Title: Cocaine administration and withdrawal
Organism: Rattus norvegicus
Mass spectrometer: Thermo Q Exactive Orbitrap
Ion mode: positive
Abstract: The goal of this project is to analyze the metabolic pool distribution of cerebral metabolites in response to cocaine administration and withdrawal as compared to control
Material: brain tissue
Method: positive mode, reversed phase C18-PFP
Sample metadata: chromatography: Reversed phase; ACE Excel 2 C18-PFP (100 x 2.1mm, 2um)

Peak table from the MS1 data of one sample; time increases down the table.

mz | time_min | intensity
384.9 | 1.81 | 7.8e4
187.1 | 1.81 | 3.5e4
506.0 | 1.81 | 3.5e4
161.1 | 1.81 | 3.0e4
413.9 | 1.82 | 1.2e5
257.1 | 1.82 | 8.5e4
239.1 | 1.82 | 7.6e4
218.1 | 1.83 | 8.4e4
587.0 | 1.83 | 4.3e4
452.2 | 1.83 | 3.0e4
586.1 | 1.83 | 2.9e4
317.9 | 1.83 | 2.8e4
172.3 | 1.83 | 1.2e5
128.2 | 1.83 | 6.5e4
233.9 | 1.83 | 5.3e4
144.2 | 1.83 | 5.1e4
286.9 | 1.83 | 3.6e4
345.1 | 1.84 | 4.3e4
338.1 | 1.85 | 1.1e5
151.3 | 1.85 | 1.0e5
336.9 | 1.85 | 5.8e4
296.7 | 1.85 | 3.4e4
243.2 | 1.85 | 6.2e4
227.0 | 1.85 | 6.1e4
713.8 | 1.85 | 5.7e4
406.8 | 1.85 | 4.2e4
334.0 | 1.85 | 3.1e4
639.5 | 1.85 | 3.0e4
415.9 | 1.86 | 8.1e4
226.0 | 1.86 | 8.0e4
297.1 | 1.86 | 3.4e4
254.8 | 1.86 | 3.1e4
265.0 | 1.86 | 2.8e4
659.8 | 1.86 | 2.8e4
441.7 | 1.87 | 1.2e5
225.1 | 1.87 | 9.6e4
246.1 | 1.87 | 4.3e4
277.1 | 1.87 | 9.6e4
100.2 | 1.87 | 5.0e4
251.1 | 1.87 | 3.2e4
525.6 | 1.87 | 3.0e4
362.1 | 1.88 | 3.9e4
92.4 | 1.88 | 3.4e4
203.2 | 1.89 | 8.2e4
404.2 | 1.89 | 6.5e4
216.2 | 1.89 | 3.3e4
413.3 | 1.89 | 3.2e4
550.3 | 1.89 | 2.9e4
160.2 | 1.90 | 3.7e4
398.1 | 1.90 | 3.0e4
436.0 | 1.90 | 2.8e4
364.6 | 1.91 | 4.1e4
490.1 | 1.91 | 3.9e4
478.7 | 1.91 | 3.3e4
428.6 | 1.92 | 7.5e4
418.1 | 1.92 | 6.6e4
478.9 | 1.92 | 5.3e4
606.9 | 1.92 | 5.1e4
551.0 | 1.92 | 1.2e5
429.3 | 1.92 | 3.2e4
257.0 | 1.93 | 1.0e5
352.1 | 1.93 | 6.9e4
194.2 | 1.93 | 6.2e4
210.0 | 1.93 | 6.0e4
384.9 | 1.93 | 4.5e4
192.1 | 1.93 | 2.8e4
362.1 | 1.94 | 4.0e4
503.8 | 1.94 | 3.3e4
269.1 | 1.94 | 1.2e5
343.1 | 1.94 | 1.1e5
223.2 | 1.94 | 7.1e4
536.3 | 1.94 | 6.5e4
382.2 | 1.94 | 3.6e4
402.4 | 1.94 | 2.9e4
189.1 | 1.95 | 1.2e5
212.1 | 1.95 | 9.8e4
514.0 | 1.95 | 6.1e4
536.8 | 1.95 | 4.6e4
217.1 | 1.95 | 4.3e4
226.1 | 1.95 | 4.0e4
195.2 | 1.96 | 9.7e4
219.2 | 1.96 | 4.7e4
246.2 | 1.96 | 4.0e4
298.1 | 1.96 | 3.9e4
351.4 | 1.96 | 3.2e4
519.3 | 1.96 | 3.2e4
133.1 | 1.96 | 1.1e5
165.0 | 1.96 | 3.7e4
150.1 | 1.97 | 9.9e4
434.5 | 1.97 | 7.9e4
234.1 | 1.97 | 3.7e4
264.0 | 1.97 | 3.4e4
445.8 | 1.97 | 3.2e4
290.1 | 1.97 | 3.2e4
231.2 | 1.97 | 3.1e4
249.2 | 1.98 | 9.2e4
95.4 | 1.98 | 6.8e4
260.1 | 1.98 | 3.3e4
594.1 | 1.99 | 8.9e4
451.5 | 2.00 | 8.9e4
492.1 | 2.00 | 6.7e4
281.0 | 2.00 | 5.3e4
350.7 | 2.00 | 3.0e4
710.8 | 2.00 | 2.9e4
361.3 | 2.00 | 2.8e4
602.3 | 2.01 | 8.2e4
242.1 | 2.01 | 6.2e4
601.6 | 2.01 | 6.1e4
319.1 | 2.01 | 4.3e4
603.7 | 2.01 | 2.9e4
382.1 | 2.01 | 5.1e4
478.5 | 2.01 | 4.3e4
593.6 | 2.01 | 2.9e4
740.7 | 2.02 | 9.4e4
576.8 | 2.02 | 7.7e4
519.9 | 2.02 | 6.9e4
184.1 | 2.02 | 5.7e4
740.0 | 2.02 | 3.8e4
488.4 | 2.02 | 3.1e4
447.0 | 2.02 | 2.9e4
714.2 | 2.03 | 6.4e4
749.2 | 2.03 | 6.2e4
767.9 | 2.03 | 5.9e4
378.9 | 2.03 | 5.0e4
203.1 | 2.03 | 3.8e4
738.8 | 2.03 | 2.7e4
374.2 | 2.03 | 1.2e5
512.2 | 2.03 | 7.3e4
380.2 | 2.03 | 6.8e4
545.9 | 2.03 | 4.7e4
475.0 | 2.03 | 3.4e4
409.4 | 2.03 | 3.3e4
257.1 | 2.04 | 8.8e4
545.5 | 2.04 | 5.6e4
428.0 | 2.04 | 4.8e4
364.0 | 2.04 | 4.5e4
201.0 | 2.04 | 4.4e4
381.1 | 2.04 | 3.9e4
546.2 | 2.04 | 3.1e4
756.5 | 2.04 | 2.9e4
232.1 | 2.05 | 8.1e4
578.2 | 2.05 | 7.8e4
420.2 | 2.05 | 6.1e4
231.1 | 2.05 | 4.1e4
233.2 | 2.05 | 3.1e4
212.1 | 2.06 | 1.2e5
229.0 | 2.06 | 9.0e4
665.9 | 2.06 | 4.4e4
629.0 | 2.06 | 4.3e4
351.3 | 2.06 | 3.8e4
264.0 | 2.06 | 3.4e4
315.2 | 2.06 | 3.3e4
95.7 | 2.06 | 1.2e5
419.2 | 2.06 | 1.1e5
186.1 | 2.06 | 8.0e4
457.9 | 2.06 | 5.6e4
598.1 | 2.06 | 5.3e4
209.2 | 2.06 | 4.5e4
293.4 | 2.06 | 3.4e4
551.0 | 2.07 | 5.9e4
261.2 | 2.07 | 4.2e4
429.1 | 2.07 | 2.8e4
329.5 | 2.08 | 7.2e4
657.5 | 2.08 | 6.4e4
591.0 | 2.08 | 3.7e4
746.6 | 2.08 | 3.4e4
238.2 | 2.09 | 3.9e4
237.2 | 2.09 | 3.1e4
368.1 | 2.10 | 9.1e4
555.3 | 2.10 | 7.3e4
416.7 | 2.10 | 7.0e4
509.7 | 2.10 | 4.8e4
403.2 | 2.11 | 1.0e5
470.7 | 2.11 | 4.6e4
374.2 | 2.11 | 2.8e4
163.1 | 2.11 | 5.5e4
171.1 | 2.11 | 3.2e4
374.7 | 2.12 | 8.2e4
357.3 | 2.12 | 7.2e4
295.1 | 2.12 | 5.9e4
258.8 | 2.13 | 5.7e4
152.2 | 2.13 | 5.2e4
185.2 | 2.13 | 4.9e4
393.2 | 2.13 | 4.8e4
228.2 | 2.13 | 4.6e4
280.0 | 2.13 | 3.8e4
360.1 | 2.14 | 3.5e4
388.8 | 2.15 | 3.3e4
288.1 | 2.15 | 2.9e4
253.2 | 2.15 | 1.0e5
179.2 | 2.16 | 2.8e4
588.4 | 2.17 | 5.1e4
92.5 | 2.17 | 2.8e4
435.9 | 2.17 | 6.0e4
82.9 | 2.17 | 3.7e4
417.2 | 2.17 | 3.2e4
517.9 | 2.17 | 3.1e4
437.0 | 2.17 | 3.1e4
340.1 | 2.17 | 2.8e4
300.3 | 2.18 | 8.4e4
